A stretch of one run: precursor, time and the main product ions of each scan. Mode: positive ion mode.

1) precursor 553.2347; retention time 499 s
(133.067,30)
(137.105,35)
(159.109,35)
(325.169,30)
(359.310,32)
(373.231,35)
(383.213,32)
(394.673,29)
(550.626,37)
(551.353,100)

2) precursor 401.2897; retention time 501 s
(137.096,35)
(165.091,100)
(166.093,39)
(187.146,20)
(205.129,18)
(218.200,18)
(229.855,20)
(231.139,17)
(383.295,42)
(399.282,39)

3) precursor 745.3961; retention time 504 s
(245.112,7)
(273.025,16)
(355.227,100)
(356.229,23)
(357.223,12)
(413.180,26)
(413.264,17)
(414.191,22)
(414.268,8)
(415.260,9)

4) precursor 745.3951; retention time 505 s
(273.029,14)
(341.685,11)
(355.228,100)
(356.229,24)
(357.226,19)
(399.293,14)
(413.185,58)
(413.258,17)
(414.191,22)
(415.261,10)

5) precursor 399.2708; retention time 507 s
(189.156,49)
(201.126,51)
(204.101,48)
(227.144,48)
(299.155,52)
(305.209,100)
(337.215,57)
(357.204,83)
(381.306,88)
(397.183,63)

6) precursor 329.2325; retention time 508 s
(105.067,98)
(133.104,77)
(135.130,85)
(149.022,75)
(169.102,80)
(187.112,75)
(203.212,82)
(217.201,78)
(247.170,100)
(314.281,88)

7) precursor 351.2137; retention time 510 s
(106.069,13)
(129.073,13)
(139.072,12)
(256.169,13)
(273.208,13)
(307.201,13)
(323.227,16)
(348.257,12)
(349.186,100)
(349.274,14)

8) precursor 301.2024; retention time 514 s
(95.083,48)
(185.124,60)
(235.149,48)
(245.139,50)
(257.253,48)
(271.923,61)
(291.083,50)
(299.156,85)
(299.198,100)
(299.314,49)

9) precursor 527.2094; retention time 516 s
(107.086,32)
(117.068,39)
(199.150,32)
(227.105,38)
(375.293,42)
(433.057,38)
(467.216,34)
(468.205,44)
(485.194,32)
(525.283,100)

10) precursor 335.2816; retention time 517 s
(109.098,60)
(123.116,47)
(137.130,46)
(149.097,37)
(151.146,30)
(179.179,44)
(193.195,38)
(265.222,50)
(271.246,97)
(289.250,100)

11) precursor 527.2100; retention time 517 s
(139.112,34)
(161.101,28)
(250.156,40)
(290.099,30)
(313.283,30)
(407.210,34)
(444.280,30)
(467.201,36)
(493.328,27)
(525.289,100)

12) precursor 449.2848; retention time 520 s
(178.172,49)
(207.071,56)
(209.147,54)
(220.077,48)
(239.147,48)
(365.125,51)
(446.278,48)
(447.171,100)
(447.311,71)
(447.368,66)

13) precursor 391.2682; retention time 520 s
(157.100,23)
(183.117,10)
(195.120,11)
(223.148,16)
(249.163,11)
(262.189,12)
(303.193,37)
(373.276,15)
(375.305,100)
(376.310,23)

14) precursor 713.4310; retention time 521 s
(247.135,9)
(301.213,100)
(302.214,8)
(474.379,29)
(475.387,19)
(519.249,8)
(675.273,14)
(710.149,8)
(710.432,8)
(711.443,44)

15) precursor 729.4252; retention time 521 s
(191.070,6)
(235.093,7)
(287.163,5)
(301.212,100)
(302.216,26)
(495.311,6)
(647.520,5)
(725.444,5)
(727.448,16)
(727.522,10)

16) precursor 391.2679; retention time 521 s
(175.109,11)
(251.164,29)
(262.192,64)
(263.162,29)
(263.195,9)
(303.194,100)
(304.197,17)
(373.272,38)
(374.278,16)
(375.303,15)

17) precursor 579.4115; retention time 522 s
(209.038,3)
(301.213,100)
(302.216,24)
(303.217,5)
(313.174,3)
(342.237,4)
(455.333,3)
(514.400,3)
(535.377,3)
(577.416,3)

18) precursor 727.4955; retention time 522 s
(291.120,13)
(301.212,100)
(302.212,26)
(317.141,18)
(359.215,14)
(362.135,13)
(633.382,13)
(685.397,14)
(724.439,18)
(725.438,18)

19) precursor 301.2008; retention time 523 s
(109.101,7)
(239.237,14)
(240.239,11)
(257.247,52)
(258.251,100)
(259.253,13)
(275.254,10)
(276.264,10)
(277.262,8)
(299.207,5)

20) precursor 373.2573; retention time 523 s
(207.040,42)
(266.998,50)
(273.218,38)
(285.013,47)
(295.190,48)
(296.202,38)
(329.247,100)
(355.069,89)
(356.065,70)
(371.251,87)

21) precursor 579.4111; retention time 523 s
(195.140,8)
(288.127,8)
(301.212,100)
(302.213,27)
(375.071,8)
(499.394,8)
(533.063,8)
(577.314,12)
(577.385,9)
(577.515,8)

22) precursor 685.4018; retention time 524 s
(235.094,59)
(236.094,47)
(261.104,37)
(335.148,77)
(391.278,38)
(405.179,39)
(411.295,48)
(459.276,36)
(683.305,43)
(683.436,100)

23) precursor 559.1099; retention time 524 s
(223.062,5)
(224.064,4)
(301.212,100)
(302.215,24)
(342.237,4)
(371.103,4)
(372.104,5)
(373.094,8)
(374.109,4)
(557.387,7)

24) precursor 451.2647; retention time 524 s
(185.097,42)
(188.107,56)
(256.010,44)
(313.204,43)
(329.176,44)
(343.229,100)
(413.269,72)
(449.165,43)
(449.291,58)
(449.357,44)

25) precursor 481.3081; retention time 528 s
(220.038,67)
(228.265,63)
(229.110,74)
(243.947,60)
(331.256,78)
(334.018,64)
(411.725,60)
(427.363,100)
(470.974,63)
(479.314,81)

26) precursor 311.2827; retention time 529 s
(109.101,53)
(115.077,41)
(123.115,100)
(133.099,33)
(137.133,30)
(149.131,30)
(249.261,34)
(267.269,93)
(276.280,30)
(309.203,40)

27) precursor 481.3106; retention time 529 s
(91.056,81)
(159.119,97)
(165.069,74)
(321.088,84)
(335.194,74)
(411.317,84)
(424.249,100)
(425.290,74)
(461.366,81)
(463.099,97)

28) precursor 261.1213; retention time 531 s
(157.065,83)
(162.899,87)
(178.170,100)
(202.129,92)
(214.039,66)
(227.949,66)
(258.289,74)
(259.214,81)
(259.287,70)

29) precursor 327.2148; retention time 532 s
(109.098,26)
(167.143,21)
(247.242,23)
(265.250,100)
(266.253,37)
(283.266,51)
(284.296,30)
(293.278,24)
(325.161,45)
(325.212,22)

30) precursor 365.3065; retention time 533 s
(157.101,100)
(159.118,40)
(197.136,58)
(225.158,38)
(243.220,36)
(301.145,34)
(339.220,34)
(360.863,36)
(363.168,62)
(363.247,44)

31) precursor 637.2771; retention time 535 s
(303.138,17)
(313.177,17)
(327.219,19)
(577.283,100)
(578.290,32)
(579.283,26)
(633.405,18)
(635.282,23)
(635.411,24)
(635.430,20)

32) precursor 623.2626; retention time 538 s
(435.213,16)
(462.198,14)
(464.209,19)
(535.268,14)
(536.268,15)
(563.265,100)
(564.266,62)
(595.298,20)
(621.334,17)
(621.425,29)

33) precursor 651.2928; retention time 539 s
(515.243,9)
(561.283,51)
(562.289,16)
(563.287,16)
(589.280,100)
(590.285,33)
(591.294,17)
(592.297,12)
(601.283,11)
(602.278,9)

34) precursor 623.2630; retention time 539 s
(434.203,18)
(462.195,15)
(489.230,17)
(507.227,13)
(535.265,25)
(563.266,100)
(564.267,24)
(567.246,13)
(595.274,12)
(621.099,12)

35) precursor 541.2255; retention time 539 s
(143.088,94)
(155.063,68)
(289.144,83)
(294.932,70)
(336.944,100)
(452.380,73)
(483.217,70)
(502.306,75)
(502.337,90)
(520.328,73)

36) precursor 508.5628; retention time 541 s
(133.101,85)
(147.116,74)
(198.075,56)
(293.724,64)
(295.073,60)
(302.683,62)
(359.250,58)
(381.298,59)
(437.230,100)
(446.327,56)

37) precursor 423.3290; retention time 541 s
(149.131,74)
(159.122,83)
(178.997,74)
(201.165,80)
(250.902,85)
(357.886,80)
(369.083,85)
(377.353,88)
(383.248,81)
(421.231,100)

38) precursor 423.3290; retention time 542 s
(163.161,50)
(189.165,94)
(260.208,53)
(303.279,48)
(338.986,50)
(377.374,48)
(403.347,49)
(407.363,100)
(421.266,81)
(421.314,57)

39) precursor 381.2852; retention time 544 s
(109.104,9)
(157.102,19)
(183.118,10)
(195.117,9)
(209.131,21)
(223.146,14)
(236.153,10)
(363.305,100)
(364.308,21)
(365.311,12)

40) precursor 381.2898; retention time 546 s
(157.101,14)
(181.099,14)
(195.116,19)
(209.134,17)
(211.148,14)
(236.156,17)
(363.308,100)
(364.302,39)
(379.270,15)
(379.340,20)

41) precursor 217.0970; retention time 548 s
(109.101,44)
(131.000,39)
(139.075,39)
(149.051,46)
(161.129,100)
(170.960,37)
(183.122,70)
(192.126,52)
(195.120,38)
(199.068,38)

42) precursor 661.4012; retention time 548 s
(235.093,35)
(259.132,30)
(313.269,18)
(335.145,37)
(336.151,18)
(353.242,100)
(354.250,38)
(659.285,28)
(659.356,19)
(659.426,26)

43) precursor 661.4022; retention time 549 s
(235.098,60)
(259.131,40)
(335.150,100)
(387.163,41)
(387.288,47)
(434.794,49)
(456.830,40)
(658.358,38)
(658.405,37)
(659.427,63)

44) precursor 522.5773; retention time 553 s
(175.143,92)
(219.138,94)
(256.255,96)
(265.966,98)
(385.237,88)
(409.703,88)
(427.315,96)
(453.293,100)
(463.432,94)
(477.326,92)

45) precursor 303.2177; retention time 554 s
(90.976,18)
(113.061,30)
(135.123,15)
(145.100,15)
(157.107,16)
(161.096,18)
(222.222,15)
(231.102,14)
(301.128,100)
(301.297,25)

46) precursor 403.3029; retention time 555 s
(144.095,59)
(163.151,66)
(208.129,63)
(221.134,63)
(235.137,59)
(249.156,65)
(301.120,80)
(389.315,60)
(401.216,54)
(401.260,100)

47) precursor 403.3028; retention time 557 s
(135.000,88)
(210.149,54)
(337.149,57)
(343.290,70)
(345.140,64)
(362.285,59)
(363.166,59)
(383.290,58)
(389.311,100)
(400.307,77)

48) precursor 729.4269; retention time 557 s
(175.075,55)
(227.060,37)
(295.209,45)
(371.161,38)
(447.311,51)
(497.321,97)
(499.323,37)
(526.785,42)
(725.426,45)
(727.459,100)

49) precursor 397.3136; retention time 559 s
(149.136,52)
(178.169,52)
(181.102,59)
(213.162,75)
(237.159,50)
(279.217,50)
(377.316,67)
(378.336,52)
(395.215,53)
(395.331,100)

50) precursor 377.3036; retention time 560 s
(131.926,18)
(157.101,100)
(159.123,18)
(161.847,17)
(213.036,18)
(226.959,21)
(293.223,33)
(375.198,21)
(375.248,23)
(375.289,63)

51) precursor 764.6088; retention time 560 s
(159.119,16)
(162.063,15)
(195.001,18)
(236.150,28)
(324.234,17)
(353.275,18)
(474.380,100)
(508.402,19)
(526.402,51)
(527.437,15)

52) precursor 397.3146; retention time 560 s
(171.116,35)
(211.151,42)
(229.165,40)
(251.179,35)
(271.215,31)
(279.207,29)
(293.226,52)
(303.263,32)
(377.319,100)
(395.329,70)

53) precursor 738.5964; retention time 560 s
(236.148,49)
(451.320,36)
(474.378,100)
(475.374,45)
(485.431,33)
(500.387,63)
(501.403,28)
(501.465,28)
(502.419,43)
(735.470,31)

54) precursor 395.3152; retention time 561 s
(145.079,13)
(157.100,21)
(197.136,17)
(211.151,24)
(237.164,15)
(253.198,13)
(293.225,16)
(303.262,13)
(377.327,45)
(393.208,100)

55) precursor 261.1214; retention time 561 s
(95.083,65)
(109.024,76)
(140.105,80)
(188.976,73)
(204.767,87)
(227.096,95)
(245.148,100)
(259.111,69)
(259.208,82)
(259.287,80)

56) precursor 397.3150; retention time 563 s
(145.102,33)
(153.094,32)
(170.105,37)
(298.237,39)
(363.309,54)
(381.248,32)
(381.321,51)
(395.208,100)
(395.332,66)
(395.377,34)

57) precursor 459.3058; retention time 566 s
(120.987,47)
(127.033,47)
(139.089,47)
(163.146,47)
(215.177,57)
(231.100,47)
(253.146,58)
(392.337,48)
(456.268,81)
(457.302,100)

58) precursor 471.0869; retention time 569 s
(116.051,32)
(128.146,20)
(163.118,24)
(172.116,97)
(204.089,23)
(207.137,22)
(395.169,22)
(468.555,24)
(469.290,100)
(469.359,30)

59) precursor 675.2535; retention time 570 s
(498.195,15)
(549.285,100)
(550.284,62)
(551.294,15)
(571.255,18)
(599.255,22)
(642.422,16)
(671.448,16)
(672.451,19)
(673.264,51)

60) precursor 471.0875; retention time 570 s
(116.052,24)
(128.146,17)
(172.116,100)
(173.115,29)
(174.110,33)
(226.952,22)
(286.037,22)
(387.233,18)
(469.289,35)
(469.367,24)

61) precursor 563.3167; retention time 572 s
(362.931,100)
(373.240,37)
(399.230,41)
(430.387,43)
(430.921,87)
(487.446,37)
(529.316,40)
(561.331,67)
(561.363,50)
(561.398,53)

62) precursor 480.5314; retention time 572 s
(155.071,62)
(247.159,57)
(263.186,67)
(362.722,66)
(381.016,72)
(395.180,62)
(413.285,57)
(439.265,100)
(476.145,57)
(478.361,91)

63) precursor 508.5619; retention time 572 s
(177.096,27)
(212.143,24)
(217.968,25)
(256.309,28)
(281.187,25)
(430.383,52)
(441.309,23)
(465.337,100)
(466.337,33)
(483.349,25)

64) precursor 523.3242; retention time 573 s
(159.080,53)
(171.077,50)
(269.083,71)
(383.330,100)
(401.342,75)
(411.219,52)
(425.240,65)
(453.271,52)
(468.282,54)
(505.335,83)

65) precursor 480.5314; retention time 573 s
(125.055,59)
(237.126,58)
(270.317,72)
(277.909,62)
(330.101,57)
(396.891,63)
(415.375,72)
(421.293,55)
(441.300,72)
(477.286,100)

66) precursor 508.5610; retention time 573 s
(122.113,45)
(139.077,48)
(201.123,47)
(223.149,42)
(270.318,46)
(286.140,48)
(430.375,56)
(436.967,48)
(465.336,100)
(466.348,43)

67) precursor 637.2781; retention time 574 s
(473.235,26)
(474.237,20)
(549.287,35)
(559.268,100)
(560.272,57)
(561.278,19)
(587.267,29)
(588.266,26)
(619.297,29)
(620.293,23)

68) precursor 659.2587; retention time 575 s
(583.268,25)
(588.269,22)
(599.263,100)
(600.273,55)
(601.272,23)
(609.243,25)
(627.258,46)
(628.259,26)
(641.269,49)
(657.368,28)

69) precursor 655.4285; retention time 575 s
(537.227,30)
(571.222,27)
(599.264,100)
(600.264,37)
(609.250,22)
(627.260,45)
(628.259,18)
(641.271,40)
(653.297,23)
(653.429,18)

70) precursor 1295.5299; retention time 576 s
(507.302,2)
(628.260,2)
(628.353,2)
(637.308,5)
(657.270,2)
(659.285,100)
(659.428,2)
(660.287,43)
(660.377,2)
(661.290,14)

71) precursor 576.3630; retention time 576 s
(169.105,67)
(201.166,60)
(249.112,61)
(277.216,61)
(282.165,68)
(408.235,66)
(421.261,60)
(565.402,61)
(573.907,83)
(574.416,100)

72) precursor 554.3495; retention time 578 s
(195.858,40)
(222.148,46)
(254.141,50)
(336.265,41)
(537.303,37)
(551.348,100)
(551.418,65)
(551.631,39)
(551.888,41)
(552.383,60)

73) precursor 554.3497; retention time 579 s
(119.090,40)
(122.097,36)
(209.138,39)
(309.248,39)
(515.325,37)
(543.885,49)
(545.893,36)
(551.345,87)
(551.408,71)
(552.357,100)

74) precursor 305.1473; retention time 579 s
(140.104,70)
(149.025,86)
(154.076,100)
(162.952,70)
(167.993,73)
(221.028,56)
(226.032,63)
(253.177,97)
(261.213,56)
(303.177,100)

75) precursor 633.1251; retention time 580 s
(355.068,29)
(362.924,30)
(371.098,42)
(413.272,27)
(430.915,38)
(559.269,100)
(569.335,28)
(619.284,35)
(630.430,34)
(631.446,46)

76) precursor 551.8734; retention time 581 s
(160.122,60)
(229.161,67)
(235.128,83)
(237.855,63)
(255.208,64)
(269.189,67)
(481.267,100)
(542.426,68)
(543.372,91)
(550.371,90)

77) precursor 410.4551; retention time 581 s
(135.120,54)
(159.114,72)
(171.113,59)
(173.128,100)
(175.146,56)
(187.185,60)
(244.183,95)
(323.220,51)
(333.283,51)
(408.291,54)

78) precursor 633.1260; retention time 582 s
(223.064,49)
(372.100,51)
(373.099,60)
(375.087,50)
(447.118,50)
(449.280,42)
(559.270,100)
(619.291,45)
(629.433,35)
(631.433,34)

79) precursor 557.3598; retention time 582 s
(163.072,35)
(186.082,14)
(188.162,13)
(417.287,19)
(511.376,100)
(512.379,61)
(554.376,45)
(554.870,51)
(555.299,15)
(555.380,34)

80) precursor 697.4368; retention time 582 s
(237.110,23)
(259.132,23)
(317.137,49)
(318.140,18)
(319.150,17)
(383.216,17)
(497.331,21)
(499.340,17)
(523.373,40)
(695.448,100)

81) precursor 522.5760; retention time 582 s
(165.092,64)
(177.093,42)
(255.138,36)
(318.224,34)
(332.220,36)
(413.888,36)
(425.344,55)
(482.252,35)
(519.367,100)
(519.564,37)

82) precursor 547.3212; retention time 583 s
(157.102,35)
(205.117,34)
(206.136,34)
(363.310,50)
(468.359,81)
(481.267,100)
(482.335,35)
(510.341,47)
(510.835,36)
(545.368,64)

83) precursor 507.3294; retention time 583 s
(163.077,41)
(165.092,76)
(203.108,44)
(206.130,41)
(243.068,72)
(259.169,35)
(270.319,35)
(409.346,36)
(427.356,100)
(505.339,66)

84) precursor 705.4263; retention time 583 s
(235.093,60)
(249.137,67)
(259.129,62)
(329.244,59)
(473.324,60)
(573.385,100)
(574.382,69)
(702.450,60)
(703.436,99)
(703.462,93)

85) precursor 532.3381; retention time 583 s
(158.971,31)
(188.107,32)
(402.230,29)
(465.222,67)
(513.425,28)
(521.364,67)
(529.320,35)
(529.385,100)
(530.305,34)
(530.391,88)

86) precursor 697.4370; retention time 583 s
(299.165,27)
(317.136,88)
(341.210,24)
(361.186,30)
(497.323,34)
(498.327,28)
(499.336,37)
(523.378,26)
(694.437,30)
(695.446,100)

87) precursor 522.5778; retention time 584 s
(122.099,50)
(210.999,57)
(230.147,100)
(270.314,71)
(321.873,45)
(380.145,43)
(508.332,44)
(518.442,57)
(519.353,58)
(520.350,61)

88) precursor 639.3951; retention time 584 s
(193.085,17)
(329.239,33)
(559.269,31)
(560.273,19)
(569.317,23)
(593.385,17)
(594.382,23)
(619.288,24)
(637.301,100)
(637.389,22)

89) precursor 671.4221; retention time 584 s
(235.090,24)
(235.130,25)
(261.142,23)
(359.213,24)
(439.321,31)
(471.312,20)
(472.314,22)
(473.330,28)
(593.422,25)
(669.432,100)

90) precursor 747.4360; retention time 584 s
(217.083,70)
(413.305,45)
(457.219,38)
(473.320,100)
(475.336,45)
(527.357,36)
(743.483,28)
(744.431,28)
(745.454,62)
(745.495,38)

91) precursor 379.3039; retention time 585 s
(98.986,13)
(111.076,12)
(111.917,11)
(113.131,11)
(148.119,12)
(159.123,14)
(289.127,12)
(376.251,16)
(377.229,33)
(377.303,100)

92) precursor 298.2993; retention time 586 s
(107.034,64)
(109.030,81)
(131.084,63)
(135.123,76)
(160.137,87)
(186.182,63)
(200.058,63)
(229.218,71)
(254.112,68)
(257.245,100)

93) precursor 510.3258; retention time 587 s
(68.885,7)
(166.092,6)
(380.782,7)
(430.365,9)
(469.363,8)
(499.353,7)
(500.363,9)
(507.327,8)
(508.334,7)
(508.581,100)

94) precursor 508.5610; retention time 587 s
(155.076,79)
(256.290,66)
(259.169,65)
(263.086,70)
(270.311,63)
(284.288,67)
(469.357,100)
(470.260,66)
(492.541,67)
(506.655,68)

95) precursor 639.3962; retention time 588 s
(145.098,56)
(289.103,68)
(387.174,100)
(512.354,62)
(553.350,88)
(554.351,78)
(559.264,66)
(569.316,74)
(593.374,98)
(621.410,55)

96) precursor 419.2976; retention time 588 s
(159.120,12)
(175.125,12)
(219.139,12)
(359.292,100)
(360.296,30)
(369.274,12)
(379.320,13)
(383.332,29)
(401.341,21)
(417.225,15)

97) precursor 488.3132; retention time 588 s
(175.070,19)
(263.025,18)
(313.223,24)
(351.196,38)
(477.348,24)
(477.857,18)
(485.299,22)
(485.360,100)
(485.796,18)
(486.363,70)

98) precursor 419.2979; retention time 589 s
(289.195,7)
(355.263,9)
(359.291,100)
(360.291,16)
(365.319,19)
(366.324,7)
(383.329,19)
(384.333,13)
(416.348,12)
(417.322,12)

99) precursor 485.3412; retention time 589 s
(205.087,27)
(219.059,20)
(232.141,24)
(239.158,25)
(441.322,32)
(446.390,22)
(482.270,50)
(482.554,34)
(483.342,100)
(483.559,27)

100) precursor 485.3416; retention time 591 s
(106.072,24)
(148.051,24)
(254.137,21)
(264.951,21)
(292.234,21)
(441.281,21)
(482.359,42)
(482.814,22)
(483.297,43)
(483.342,100)

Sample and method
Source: Cyanobacteria
Mass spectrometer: maXis
Preparation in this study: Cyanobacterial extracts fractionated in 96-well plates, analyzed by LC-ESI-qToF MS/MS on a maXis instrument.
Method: LC-ESI-qToF MS/MS, maXis
Title: Cyanobacteria
